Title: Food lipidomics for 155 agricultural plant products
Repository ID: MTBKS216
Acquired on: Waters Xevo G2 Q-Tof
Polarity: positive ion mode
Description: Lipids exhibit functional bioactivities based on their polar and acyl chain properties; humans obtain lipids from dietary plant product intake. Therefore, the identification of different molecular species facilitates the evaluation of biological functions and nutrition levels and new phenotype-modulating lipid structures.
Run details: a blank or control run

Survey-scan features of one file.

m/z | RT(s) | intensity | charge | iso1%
215.025 | 849 | 2.3e2 | - | -
182.977 | 849 | 3.5e2 | - | -
251.186 | 849 | 2.2e2 | - | -
182.983 | 850 | 3.3e2 | - | -
169.133 | 850 | 2.7e2 | - | -
197.001 | 851 | 4.4e2 | - | -
103.958 | 851 | 1.9e2 | - | -
199.169 | 852 | 1.7e2 | - | -
182.992 | 852 | 2.5e2 | - | -
170.129 | 852 | 5.1e2 | - | -
146.982 | 853 | 3.5e2 | - | -
149.019 | 854 | 3.8e2 | - | -
171.151 | 855 | 4.3e2 | - | -
182.985 | 855 | 2.9e2 | - | -
199.176 | 856 | 1.7e2 | - | -
155.970 | 857 | 3.3e2 | - | -
279.102 | 857 | 4.2e2 | - | -
234.050 | 857 | 2.3e2 | - | -
182.986 | 858 | 3.7e2 | - | -
155.976 | 858 | 2.7e2 | - | -
234.058 | 858 | 2.2e2 | - | -
139.049 | 858 | 1.6e2 | - | -
129.100 | 859 | 1.9e2 | - | -
215.027 | 860 | 1.9e2 | - | -
128.102 | 860 | 2.4e2 | - | -
149.935 | 861 | 5.1e2 | - | -
171.152 | 861 | 5.4e2 | - | -
188.955 | 861 | 5.8e2 | - | -
183.148 | 861 | 2.1e2 | - | -
149.024 | 861 | 1.7e2 | - | -
169.130 | 861 | 1.6e2 | - | -
199.171 | 862 | 1.9e2 | - | -
258.119 | 862 | 1.6e2 | - | -
149.927 | 863 | 5.2e2 | - | -
171.129 | 863 | 2.5e2 | - | -
158.155 | 863 | 2.1e2 | - | -
146.981 | 864 | 5.3e2 | - | -
139.122 | 864 | 2.3e2 | - | -
391.293 | 864 | 3.9e2 | - | -
155.974 | 865 | 4.8e2 | - | -
190.955 | 865 | 5.5e2 | - | -
146.976 | 865 | 4.3e2 | - | -
149.935 | 865 | 5.0e2 | - | -
195.121 | 865 | 3.5e2 | - | -
128.107 | 865 | 1.7e2 | - | -
213.146 | 866 | 2.9e2 | - | -
146.985 | 866 | 2.7e2 | - | -
155.971 | 866 | 2.1e2 | - | -
199.163 | 866 | 1.9e2 | - | -
170.119 | 866 | 1.7e2 | - | -
169.134 | 867 | 1.9e2 | - | -
146.982 | 867 | 2.4e2 | - | -
213.189 | 867 | 1.9e2 | - | -
131.106 | 868 | 1.7e2 | - | -
170.126 | 868 | 2.9e2 | - | -
182.981 | 868 | 2.3e2 | - | -
215.025 | 868 | 1.9e2 | - | -
